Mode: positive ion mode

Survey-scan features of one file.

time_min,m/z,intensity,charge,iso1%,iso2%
13.68,291.101,1.4e1,-,-,-
13.68,922.649,8.4e0,-,-,-
13.69,399.308,1.7e1,-,-,-
13.69,685.113,1.5e1,-,-,-
13.69,270.593,1.4e1,-,-,-
13.70,156.993,1.2e1,-,-,-
13.71,834.599,1.6e1,-,-,-
13.71,128.949,8.1e0,-,-,-
13.74,417.233,1.8e1,-,-,-
13.74,313.903,1.2e1,-,-,-
13.75,541.174,1.3e1,-,-,-
13.77,182.963,3.6e1,-,-,-
13.78,839.576,8.1e0,-,-,-
13.78,140.996,4.2e1,-,-,-
13.79,243.885,4.1e1,-,-,-
13.79,154.972,1.9e1,-,-,-
13.79,117.961,1.3e1,-,-,-
13.80,284.916,2.1e1,-,-,-
13.80,526.437,1.1e1,-,-,-
13.81,878.603,8.1e0,-,-,-
13.82,746.554,1.8e1,-,-,-
13.82,538.528,7.2e0,-,-,-
13.83,241.883,1.8e1,-,-,-
13.83,114.013,1.2e1,-,-,-
13.83,244.888,7.1e0,-,-,-
13.83,337.269,1.9e1,-,-,-
13.84,512.409,1.1e1,-,-,-
13.86,243.883,4.9e1,-,-,-
13.86,141.982,4.5e1,-,-,-
13.86,790.580,1.7e1,-,-,-
13.86,280.261,9.1e0,-,-,-
13.88,443.332,1.3e1,-,-,-
13.88,407.321,1.2e1,-,-,-
13.88,378.346,1.1e1,-,-,-
13.88,795.529,7.1e0,-,-,-
13.89,165.992,2.2e1,-,-,-
13.89,142.994,1.6e1,-,-,-
13.89,114.011,1.3e1,-,-,-
13.91,113.013,3.1e1,-,-,-
13.92,115.966,3.1e1,-,-,-
13.92,158.961,2.0e1,-,-,-
13.92,795.541,8.1e0,-,-,-
13.93,245.879,2.3e1,-,-,-
13.93,128.954,8.1e0,-,-,-
13.93,112.967,7.7e0,-,-,-
13.94,100.013,2.2e1,-,-,-
13.94,686.498,1.0e1,-,-,-
13.94,113.966,1.5e1,-,-,-
13.94,101.012,1.1e1,-,-,-
13.95,138.980,1.2e1,-,-,-
13.96,112.517,3.8e1,-,-,-
13.96,165.988,1.4e1,-,-,-
13.98,550.523,9.1e0,-,-,-
13.99,341.356,1.4e1,-,-,-
13.99,156.990,1.1e1,-,-,-
14.00,182.964,3.2e1,-,-,-
14.00,137.965,1.4e1,-,-,-
14.00,186.982,4.1e1,-,-,-
14.02,102.127,8.1e0,-,-,-
14.04,165.988,1.8e1,-,-,-
14.04,834.614,1.5e1,-,-,-
14.04,286.900,1.1e1,-,-,-
14.04,751.491,7.9e0,-,-,-
14.05,138.976,1.3e1,-,-,-
14.05,795.528,9.1e0,-,-,-
14.05,142.989,1.9e1,-,-,-
14.06,149.023,7.7e0,-,-,-
14.08,141.985,3.9e1,-,-,-
14.08,182.968,3.7e1,-,-,-
14.08,101.008,1.4e1,-,-,-
14.09,117.957,1.3e1,-,-,-
14.09,594.605,1.0e1,-,-,-
14.09,154.970,1.0e1,-,-,-
14.11,186.978,3.1e1,-,-,-
14.11,263.239,2.4e1,-,-,-
14.11,113.963,1.5e1,-,-,-
14.11,355.277,2.1e1,-,-,-
14.11,223.986,1.9e1,-,-,-
14.11,101.505,1.4e1,-,-,-
14.11,790.567,1.2e1,-,-,-
14.11,482.384,9.1e0,-,-,-
14.12,115.964,3.3e1,-,-,-
14.12,125.976,1.1e1,-,-,-
14.12,707.458,8.1e0,-,-,-
14.12,114.017,7.1e0,-,-,-
14.14,466.415,2.1e1,-,-,-
14.14,101.071,2.1e1,-,-,-
14.15,340.356,1.0e1,-,-,-
14.15,482.466,7.1e0,-,-,-
14.16,137.960,1.3e1,-,-,-
14.16,185.984,8.1e0,-,-,-
14.16,113.014,3.8e1,-,-,-
14.16,245.882,2.4e1,-,-,-
14.17,352.316,3.2e1,-,-,-
14.17,100.011,2.3e1,-,-,-
14.17,606.590,1.1e1,-,-,-
14.18,335.149,5.5e1,-,-,-
14.18,182.962,2.8e1,-,-,-
14.18,380.343,1.0e1,-,-,-
14.20,156.994,9.1e0,-,-,-
